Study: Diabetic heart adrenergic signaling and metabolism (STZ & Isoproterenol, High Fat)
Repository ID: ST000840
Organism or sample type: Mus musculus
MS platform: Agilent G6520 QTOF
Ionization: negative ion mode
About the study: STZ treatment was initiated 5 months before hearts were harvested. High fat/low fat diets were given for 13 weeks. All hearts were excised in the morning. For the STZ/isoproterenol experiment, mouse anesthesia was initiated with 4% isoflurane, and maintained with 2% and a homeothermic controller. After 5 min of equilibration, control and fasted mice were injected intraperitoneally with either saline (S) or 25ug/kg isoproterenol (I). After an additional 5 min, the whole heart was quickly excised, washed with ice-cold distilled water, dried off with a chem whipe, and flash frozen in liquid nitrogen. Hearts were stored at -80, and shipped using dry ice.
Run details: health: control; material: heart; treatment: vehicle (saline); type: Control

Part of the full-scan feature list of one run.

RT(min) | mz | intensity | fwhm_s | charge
26.30 | 174.946 | 1.8e3 | 20 | -
26.31 | 350.846 | 8.0e2 | 23 | -
26.36 | 194.901 | 2.1e3 | 7 | -
26.38 | 357.075 | 8.7e2 | 40 | -
26.41 | 191.010 | 1.2e3 | 58 | -
26.41 | 294.877 | 9.1e2 | 22 | -
26.43 | 268.887 | 8.1e2 | 18 | -
26.46 | 196.895 | 1.9e3 | 278 | -
26.48 | 233.913 | 4.1e3 | 281 | -
26.48 | 306.063 | 1.6e3 | 108 | -
26.49 | 592.300 | 8.7e2 | 9 | -
26.51 | 259.909 | 1.4e3 | 63 | -
26.51 | 574.284 | 8.8e2 | 6 | -
26.53 | 489.262 | 1.5e3 | 25 | -
26.53 | 332.845 | 8.8e2 | 15 | -
26.54 | 473.265 | 1.4e3 | 31 | -
26.54 | 631.314 | 8.0e2 | 18 | -
26.56 | 174.946 | 1.6e3 | 25 | -
26.56 | 619.317 | 8.8e2 | 21 | -
26.56 | 446.258 | 8.8e2 | 10 | -
26.58 | 288.897 | 4.0e3 | 275 | -
26.58 | 287.899 | 1.5e3 | 66 | -
26.58 | 617.322 | 1.1e3 | 10 | -
26.58 | 529.272 | 8.4e2 | 20 | -
26.59 | 607.355 | 1.4e3 | 31 | -
26.59 | 488.264 | 9.2e2 | 12 | -
26.59 | 682.323 | 9.1e2 | 10 | -
26.59 | 675.339 | 9.0e2 | 28 | -
26.61 | 683.330 | 8.4e2 | 14 | -
26.61 | 665.313 | 8.2e2 | 13 | -
26.63 | 234.911 | 3.9e3 | 275 | 1
26.63 | 293.877 | 1.1e3 | 56 | -
26.63 | 697.331 | 9.1e2 | 22 | -
26.63 | 446.254 | 9.1e2 | 9 | -
26.64 | 447.258 | 1.4e3 | 22 | -
26.64 | 314.894 | 9.9e2 | 11 | -
26.64 | 501.247 | 9.9e2 | 21 | -
26.64 | 663.326 | 9.7e2 | 29 | -
26.64 | 727.338 | 9.2e2 | 25 | -
26.64 | 592.306 | 8.5e2 | 12 | -
26.64 | 671.327 | 8.5e2 | 14 | -
26.64 | 390.237 | 8.3e2 | 28 | -
26.66 | 447.254 | 1.3e3 | 20 | -
26.66 | 643.337 | 1.2e3 | 20 | -
26.66 | 432.249 | 1.2e3 | 17 | -
26.66 | 691.331 | 9.8e2 | 19 | 1
26.66 | 681.323 | 8.4e2 | 23 | -
26.66 | 618.320 | 8.4e2 | 25 | -
26.68 | 461.261 | 1.9e3 | 44 | -
26.68 | 699.356 | 1.7e3 | 28 | 1
26.68 | 449.273 | 1.4e3 | 38 | -
26.68 | 617.329 | 1.3e3 | 15 | -
26.68 | 268.890 | 1.1e3 | 23 | -
26.68 | 753.348 | 1.1e3 | 19 | 1
26.68 | 435.262 | 9.8e2 | 30 | -
26.68 | 729.342 | 8.3e2 | 30 | -
26.68 | 275.209 | 8.1e2 | 18 | -
26.69 | 210.920 | 2.7e3 | 189 | -
26.69 | 194.901 | 2.5e3 | 17 | -
26.69 | 601.301 | 1.6e3 | 8 | 1
26.69 | 416.250 | 1.5e3 | 38 | -
26.69 | 116.955 | 1.1e3 | 35 | -
26.69 | 755.370 | 1.1e3 | 11 | 1
26.69 | 661.344 | 1.0e3 | 19 | -
26.69 | 609.326 | 9.2e2 | 23 | -
26.69 | 463.254 | 8.9e2 | 26 | -
26.69 | 689.334 | 8.7e2 | 13 | -
26.69 | 645.326 | 8.0e2 | 26 | -
26.71 | 601.306 | 1.6e3 | 7 | 1
26.71 | 515.262 | 9.1e2 | 22 | -
26.73 | 673.342 | 1.4e3 | 31 | 1
26.73 | 280.223 | 1.2e3 | 16 | -
26.74 | 433.278 | 3.5e3 | 33 | 1
26.74 | 675.328 | 8.4e2 | 9 | -
26.76 | 581.344 | 1.3e3 | 38 | -
26.76 | 503.259 | 1.2e3 | 29 | -
26.76 | 636.308 | 8.8e2 | 7 | -
26.76 | 174.050 | 8.1e2 | 27 | -
26.78 | 487.264 | 2.0e3 | 47 | -
26.78 | 309.088 | 1.1e3 | 16 | -
26.79 | 157.114 | 2.1e3 | 10 | -
26.79 | 242.162 | 8.0e2 | 9 | -
26.81 | 407.263 | 2.0e3 | 60 | 1
26.81 | 310.891 | 1.3e3 | 9 | -
26.81 | 393.015 | 1.1e3 | 10 | -
26.81 | 301.146 | 1.0e3 | 6 | -
26.83 | 565.254 | 2.9e3 | 14 | 1
26.83 | 447.004 | 9.4e2 | 10 | -
26.83 | 463.264 | 9.3e2 | 20 | -
26.83 | 230.975 | 9.3e2 | 13 | -
26.84 | 679.193 | 1.7e3 | 8 | 1
26.84 | 563.094 | 1.5e3 | 8 | -
26.84 | 402.995 | 1.5e3 | 8 | -
26.84 | 428.991 | 9.6e2 | 12 | -
26.84 | 479.280 | 9.0e2 | 12 | -
26.84 | 338.883 | 8.4e2 | 16 | -
26.86 | 671.306 | 8.0e2 | 16 | -
26.88 | 459.288 | 1.1e3 | 32 | -
26.88 | 282.240 | 8.8e2 | 15 | -
26.91 | 611.294 | 1.4e3 | 13 | 1
26.91 | 174.947 | 1.2e3 | 36 | -
26.91 | 563.241 | 1.1e3 | 13 | -
26.91 | 247.031 | 8.7e2 | 26 | -
26.93 | 399.037 | 2.7e3 | 15 | 1
26.93 | 171.129 | 2.0e3 | 13 | -
26.93 | 280.970 | 1.1e3 | 23 | -
26.93 | 314.892 | 8.0e2 | 9 | -
26.94 | 617.301 | 1.6e3 | 5 | -
26.94 | 489.262 | 1.0e3 | 38 | -
26.96 | 330.964 | 1.5e3 | 16 | -
26.96 | 447.260 | 1.3e3 | 39 | -
26.96 | 473.272 | 8.2e2 | 8 | -
26.98 | 110.994 | 8.6e2 | 23 | -
26.99 | 345.054 | 2.4e3 | 5 | -
26.99 | 345.100 | 1.5e3 | 5 | -
27.01 | 380.960 | 2.7e3 | 10 | -
27.01 | 444.957 | 1.5e3 | 9 | -
27.01 | 116.955 | 1.1e3 | 62 | -
27.01 | 1123.258 | 8.8e2 | 9 | -
27.03 | 567.267 | 3.2e3 | 10 | 1
27.06 | 430.958 | 3.3e3 | 9 | -
27.06 | 494.950 | 2.0e3 | 7 | -
27.06 | 998.571 | 1.0e3 | 7 | -
27.06 | 866.527 | 8.1e2 | 8 | -
27.08 | 667.299 | 2.4e3 | 14 | 1
27.09 | 617.286 | 3.5e3 | 14 | -
27.09 | 480.953 | 2.7e3 | 7 | -
27.09 | 544.946 | 1.1e3 | 8 | -
27.09 | 199.160 | 1.1e3 | 12 | -
27.09 | 357.073 | 9.1e2 | 16 | -
27.09 | 481.221 | 8.5e2 | 17 | -
27.11 | 666.336 | 1.0e3 | 15 | -
27.11 | 423.027 | 9.2e2 | 15 | -
27.14 | 325.014 | 9.4e2 | 16 | -
27.14 | 595.283 | 8.0e2 | 15 | -
27.16 | 433.256 | 2.1e3 | 6 | -
27.16 | 697.281 | 1.2e3 | 11 | -
27.16 | 775.248 | 1.0e3 | 10 | -
27.16 | 530.948 | 9.9e2 | 10 | -
27.16 | 465.263 | 9.4e2 | 10 | -
27.17 | 523.082 | 1.1e3 | 21 | -
27.17 | 790.509 | 1.1e3 | 24 | 1
27.17 | 213.175 | 9.7e2 | 8 | -
27.17 | 391.263 | 8.9e2 | 9 | -
27.19 | 176.036 | 1.1e3 | 71 | -
27.21 | 520.093 | 4.5e3 | 24 | -
27.22 | 309.161 | 1.5e3 | 12 | -
27.22 | 639.322 | 1.4e3 | 14 | 1
27.22 | 279.152 | 1.2e3 | 7 | -
27.22 | 297.140 | 1.2e3 | 12 | -
27.22 | 383.052 | 1.1e3 | 8 | -
27.22 | 385.045 | 9.5e2 | 12 | -
27.22 | 397.208 | 9.1e2 | 11 | -
27.22 | 277.204 | 8.5e2 | 22 | -
27.24 | 227.190 | 4.1e3 | 9 | 1
27.24 | 461.249 | 1.6e3 | 10 | -
27.24 | 353.186 | 9.8e2 | 8 | -
27.26 | 837.516 | 1.0e3 | 7 | -
27.26 | 253.205 | 9.8e2 | 9 | -
27.26 | 260.907 | 9.0e2 | 26 | -
27.27 | 645.314 | 1.3e3 | 5 | 1
27.27 | 253.207 | 9.8e2 | 11 | -
27.29 | 311.155 | 4.5e3 | 8 | 1
27.29 | 241.206 | 2.9e3 | 11 | -
27.29 | 303.220 | 1.6e3 | 21 | -
27.29 | 211.071 | 1.1e3 | 13 | -
27.29 | 146.020 | 8.3e2 | 12 | -
27.31 | 327.219 | 3.4e3 | 16 | -
27.31 | 359.103 | 2.6e3 | 14 | -
27.31 | 329.237 | 1.6e3 | 15 | -
27.31 | 565.042 | 9.5e2 | 25 | -
27.31 | 323.175 | 8.0e2 | 11 | -
27.34 | 349.190 | 1.0e3 | 10 | -
27.34 | 600.302 | 8.6e2 | 21 | -
27.36 | 409.220 | 2.9e3 | 17 | 1
27.36 | 628.308 | 8.8e2 | 10 | 1
27.36 | 463.267 | 7.9e2 | 19 | -
27.37 | 307.181 | 1.7e3 | 9 | -
27.39 | 337.192 | 1.8e3 | 8 | -
27.39 | 569.076 | 9.6e2 | 17 | -
27.39 | 958.212 | 8.0e2 | 8 | -
27.41 | 595.297 | 4.1e3 | 15 | 1
27.41 | 543.081 | 4.0e3 | 17 | 1
27.41 | 579.056 | 2.8e3 | 18 | -
27.41 | 339.186 | 1.9e3 | 10 | 1
27.41 | 580.056 | 1.7e3 | 14 | -
27.41 | 381.216 | 1.2e3 | 9 | -
27.41 | 463.105 | 9.3e2 | 18 | -
27.41 | 446.112 | 8.3e2 | 14 | -
27.42 | 427.122 | 2.1e3 | 11 | 1
27.42 | 524.263 | 2.0e3 | 13 | 1
27.42 | 599.295 | 1.9e3 | 20 | -
27.42 | 443.294 | 8.4e2 | 11 | -
27.44 | 485.066 | 1.8e3 | 16 | 1
27.44 | 581.054 | 1.8e3 | 19 | 1
27.44 | 593.110 | 1.6e3 | 16 | 1
27.44 | 461.734 | 1.3e3 | 26 | -
27.44 | 435.243 | 1.0e3 | 15 | -
27.44 | 351.206 | 1.0e3 | 9 | -
27.44 | 284.254 | 1.0e3 | 19 | -
